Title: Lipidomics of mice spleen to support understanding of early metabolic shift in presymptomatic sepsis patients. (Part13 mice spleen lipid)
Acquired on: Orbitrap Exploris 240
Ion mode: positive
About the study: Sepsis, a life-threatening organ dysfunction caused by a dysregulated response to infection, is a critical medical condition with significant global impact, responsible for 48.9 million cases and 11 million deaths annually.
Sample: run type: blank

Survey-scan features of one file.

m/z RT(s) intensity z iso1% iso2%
801.712 796 8.8e5 - - -
389.397 796 8.6e5 - - -
815.976 796 7.8e5 - - -
772.901 796 6.9e5 - - -
777.829 796 6.9e5 - - -
756.895 796 6.8e5 3 82 -
750.220 796 6.7e5 - - -
787.077 796 6.1e5 2 80 -
828.859 796 5.8e5 - - -
776.077 796 5.8e5 2 138 -
785.581 797 8.3e5 - - -
808.596 797 8.3e5 - - -
830.612 797 7.7e5 - - -
730.539 797 7.5e5 - - -
779.700 797 7.3e5 - - -
775.909 797 6.7e5 - - -
763.565 797 4.6e5 - - -
798.212 797 3.7e5 - - -
1296.344 797 1.1e6 - - -
863.507 797 8.6e5 - - -
850.626 797 8.0e5 - - -
767.788 797 7.4e5 - - -
798.588 797 7.2e5 - - -
836.115 797 6.9e5 - - -
797.963 797 6.4e5 - - -
779.456 797 6.4e5 - - -
740.549 797 6.2e5 - - -
839.742 797 5.7e5 - - -
811.098 797 5.6e5 - - -
823.480 797 5.3e5 - - -
804.970 797 5.2e5 - - -
823.357 797 5.2e5 - - -
876.140 797 5.1e5 - - -
837.741 797 5.0e5 - - -
827.357 797 5.0e5 - - -
764.675 797 5.0e5 - - -
769.455 797 4.8e5 - - -
829.108 797 4.4e5 - - -
792.251 797 4.1e5 - - -
1297.344 798 1.7e6 1 97 62
766.235 798 8.9e5 - - -
783.578 798 7.7e5 - - -
779.243 798 7.4e5 - - -
785.690 798 7.1e5 - - -
786.582 798 6.9e5 1 71 -
828.734 798 6.9e5 - - -
839.866 798 6.7e5 - - -
852.627 798 6.6e5 - - -
767.677 798 6.6e5 - - -
830.488 798 6.2e5 - - -
746.888 798 6.2e5 - - -
823.228 798 5.7e5 - - -
843.120 798 5.5e5 - - -
825.231 798 5.5e5 - - -
819.725 798 5.4e5 - - -
837.617 798 5.2e5 - - -
771.014 798 4.8e5 - - -
782.245 798 4.7e5 3 133 -
832.112 798 4.7e5 - - -
950.705 798 4.4e5 - - -
787.246 798 4.1e5 3 120 -
1140.594 798 3.2e5 - - -
771.124 799 8.3e5 - - -
801.468 799 8.1e5 - - -
825.107 799 7.6e5 - - -
1222.326 799 7.2e5 1 119 -
848.624 799 6.7e5 - - -
784.020 799 6.5e5 - - -
812.598 799 6.3e5 - - -
799.466 799 5.9e5 - - -
754.780 799 5.7e5 - - -
841.494 799 5.5e5 - - -
805.262 799 5.0e5 - - -
776.017 799 4.9e5 - - -
812.472 799 4.8e5 - - -
1063.254 799 4.7e5 - - -
856.006 799 4.4e5 - - -
800.037 799 3.9e5 - - -
821.107 799 3.8e5 - - -
772.569 799 1.0e6 - - -
795.256 799 8.0e5 - - -
852.502 799 6.5e5 - - -
806.709 799 6.1e5 - - -
859.757 799 5.9e5 - - -
775.573 799 5.8e5 - - -
927.691 799 5.6e5 - - -
801.215 799 5.5e5 - - -
861.509 799 5.5e5 - - -
795.589 799 5.5e5 - - -
801.342 799 5.2e5 - - -
783.800 799 5.0e5 3 131 -
823.106 799 4.8e5 - - -
843.244 799 4.3e5 - - -
951.708 799 4.2e5 - - -
786.707 799 4.2e5 - - -
797.029 799 3.9e5 - - -
806.483 799 3.7e5 - - -
1184.124 799 3.2e5 - - -
992.738 799 3.1e5 - - -
779.018 800 8.0e5 - - -
805.098 800 6.4e5 - - -
746.554 800 5.8e5 - - -
778.910 800 5.5e5 - - -
808.151 800 5.2e5 3 132 -
834.117 800 5.1e5 - - -
791.918 800 4.8e5 - - -
766.120 800 4.6e5 - - -
865.138 800 4.6e5 - - -
767.900 800 4.4e5 - - -
803.149 800 4.3e5 - - -
749.890 800 4.3e5 - - -
811.601 800 4.0e5 - - -
765.900 800 4.0e5 - - -
859.506 800 3.9e5 - - -
787.136 800 3.7e5 - - -
780.685 801 6.8e5 - - -
777.463 801 6.7e5 - - -
819.482 801 6.4e5 - - -
796.587 801 5.9e5 3 98 -
1183.875 801 5.5e5 - - -
879.648 801 5.0e5 - - -
824.613 801 4.1e5 - - -
792.139 801 4.1e5 - - -
798.699 801 4.1e5 - - -
1254.190 801 3.7e5 1 120 -
983.258 801 7.5e5 - - -
982.257 801 6.2e5 - - -
814.600 801 6.0e5 - - -
973.722 801 5.3e5 - - -
857.634 801 5.2e5 - - -
1212.895 801 4.9e5 - - -
850.377 801 4.8e5 - - -
798.473 801 4.7e5 - - -
841.246 801 4.6e5 - - -
786.914 801 4.4e5 - - -
962.317 801 4.3e5 - - -
799.807 801 3.8e5 - - -
756.116 801 3.1e5 - - -
985.732 802 7.5e5 - - -
570.547 802 6.1e5 - - -
817.484 802 5.4e5 - - -
962.716 802 5.3e5 - - -
626.514 802 5.2e5 - - -
804.711 802 5.1e5 - - -
799.924 802 4.0e5 - - -
1116.355 802 3.9e5 - - -
804.596 802 3.9e5 - - -
812.103 802 3.5e5 - - -
610.540 803 1.7e6 1 39 -
605.585 803 1.3e6 1 46 -
936.267 803 8.2e5 1 65 60
1238.263 803 4.7e5 - - -
952.285 803 4.2e5 - - -
1310.252 803 3.6e5 1 113 -
1241.919 803 3.5e5 - - -
587.549 803 3.2e5 - - -
793.475 803 3.2e5 - - -
528.410 803 2.4e5 - - -
1049.155 803 1.6e6 - - -
892.298 803 1.5e6 1 78 67
638.656 803 1.4e6 1 39 -
964.301 803 9.5e5 1 85 -
1008.748 803 7.0e5 - - -
1256.188 803 6.7e5 1 79 -
848.510 803 5.3e5 - - -
819.381 803 4.9e5 - - -
610.625 803 3.8e5 - - -
1225.250 803 3.7e5 - - -
904.474 803 3.6e5 - - -
997.341 803 3.4e5 - - -
1167.280 803 2.8e5 - - -
1226.325 803 2.4e5 - - -
1050.149 804 2.2e6 - - -
565.567 804 1.6e6 1 47 -
1028.180 804 9.3e5 1 91 59
1133.275 804 7.6e5 - - -
843.623 804 6.5e5 - - -
1132.275 804 6.2e5 - - -
1020.556 804 4.6e5 - - -
804.931 804 4.0e5 - - -
1227.407 804 4.0e5 - - -
1008.949 804 3.9e5 - - -
974.328 804 3.6e5 - - -
939.695 804 3.0e5 - - -
570.458 804 2.8e5 - - -
760.462 804 2.6e5 - - -
733.981 804 2.5e5 - - -
484.384 804 2.4e5 - - -
1164.284 805 1.5e6 1 64 -
1027.180 805 8.5e5 - - -
1031.965 805 7.4e5 - - -
822.608 805 6.0e5 - - -
1020.357 805 4.2e5 - - -
1227.657 805 3.9e5 - - -
833.618 805 3.8e5 - - -
820.605 805 3.3e5 - - -
1071.219 805 3.1e5 - - -
1198.388 805 2.6e5 - - -
742.271 805 2.3e5 - - -
1162.284 805 1.5e6 - - -
